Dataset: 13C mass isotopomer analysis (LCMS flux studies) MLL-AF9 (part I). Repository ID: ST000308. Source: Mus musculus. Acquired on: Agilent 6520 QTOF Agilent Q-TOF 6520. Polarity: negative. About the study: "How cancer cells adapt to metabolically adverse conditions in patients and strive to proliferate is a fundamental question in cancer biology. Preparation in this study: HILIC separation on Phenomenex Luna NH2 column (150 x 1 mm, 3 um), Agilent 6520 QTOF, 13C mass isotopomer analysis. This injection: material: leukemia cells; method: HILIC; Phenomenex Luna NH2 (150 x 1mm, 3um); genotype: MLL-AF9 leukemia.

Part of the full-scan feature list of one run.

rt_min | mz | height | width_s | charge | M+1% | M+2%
29.05 | 393.277 | 8.4e3 | 17 | 1 | 23 | 39
29.11 | 853.275 | 9.8e3 | 28 | 1 | 65 | 40
29.16 | 863.567 | 2.0e5 | 43 | 1 | 49 | -
29.18 | 839.560 | 6.6e3 | 58 | - | - | -
29.25 | 967.230 | 1.7e4 | 45 | - | - | -
29.28 | 465.123 | 7.6e3 | 19 | - | - | -
29.30 | 969.229 | 1.4e4 | 45 | 1 | 55 | -
29.31 | 968.232 | 1.3e4 | 45 | - | - | -
29.40 | 574.495 | 4.3e4 | 137 | 1 | 40 | -
29.40 | 577.498 | 7.3e3 | 128 | - | - | -
29.48 | 576.495 | 1.9e4 | 133 | - | - | -
29.53 | 465.138 | 6.9e3 | 13 | - | - | -
29.56 | 890.588 | 1.3e4 | 54 | 1 | 33 | -
29.66 | 465.122 | 7.2e3 | 5 | - | - | -
29.68 | 889.582 | 2.4e4 | 56 | - | - | -
29.70 | 797.549 | 6.2e3 | 215 | - | - | -
29.71 | 722.512 | 6.4e4 | 93 | - | - | -
29.71 | 795.550 | 1.4e4 | 212 | - | - | -
29.73 | 389.308 | 2.5e4 | 55 | 1 | 29 | -
29.80 | 796.547 | 1.4e4 | 213 | - | - | -
29.88 | 829.285 | 5.6e4 | 38 | 1 | 61 | 62
29.90 | 723.515 | 2.9e4 | 90 | - | - | -
29.90 | 793.308 | 1.1e4 | 32 | 1 | 65 | 38
29.91 | 819.594 | 8.6e3 | 208 | - | - | -
30.01 | 465.142 | 6.7e3 | 44 | - | - | -
30.03 | 818.591 | 1.6e4 | 215 | - | - | -
30.13 | 788.544 | 9.3e4 | 56 | - | - | -
30.21 | 789.548 | 4.2e4 | 56 | 1 | 30 | -
30.26 | 749.531 | 8.7e3 | 90 | - | - | -
30.40 | 748.527 | 1.8e4 | 93 | - | - | -
30.48 | 794.547 | 3.0e4 | 213 | - | - | -
30.56 | 889.251 | 8.8e3 | 67 | 1 | 63 | 65
30.85 | 465.145 | 6.3e3 | 43 | - | - | -
30.90 | 698.512 | 5.9e4 | 59 | - | - | -
30.98 | 805.986 | 1.2e4 | 4 | - | - | -
31.03 | 699.515 | 2.7e4 | 58 | - | - | -
31.11 | 700.522 | 8.6e3 | 88 | - | - | -
31.21 | 724.526 | 2.1e4 | 103 | 1 | 48 | -
31.41 | 515.280 | 2.0e4 | 55 | 1 | 42 | 51
31.45 | 465.141 | 6.6e3 | 9 | - | - | -
31.70 | 845.609 | 9.4e3 | 144 | - | - | -
31.71 | 821.567 | 1.6e4 | 154 | - | - | -
31.78 | 820.564 | 3.3e4 | 156 | - | - | -
31.80 | 846.592 | 7.2e3 | 148 | 1 | 46 | 29
31.81 | 844.604 | 1.8e4 | 142 | - | - | -
31.85 | 822.563 | 1.4e4 | 143 | - | - | -
31.86 | 465.142 | 6.4e3 | 57 | - | - | -
31.88 | 1023.361 | 1.1e4 | 70 | 1 | 81 | -
32.03 | 790.539 | 2.4e4 | 59 | 1 | 49 | 21
32.36 | 249.031 | 6.7e3 | 16 | - | - | -
33.03 | 805.984 | 9.4e3 | 4 | - | - | -
33.06 | 249.032 | 6.8e3 | 16 | - | - | -
33.11 | 890.639 | 6.6e3 | 86 | - | - | -
33.19 | 805.986 | 8.9e3 | 4 | 1 | 17 | -
33.43 | 249.032 | 6.7e3 | 15 | - | - | -
34.29 | 805.985 | 8.1e3 | 4 | 1 | 16 | -
34.54 | 805.986 | 7.4e3 | 4 | - | - | -
34.86 | 805.984 | 1.0e4 | 4 | - | - | -
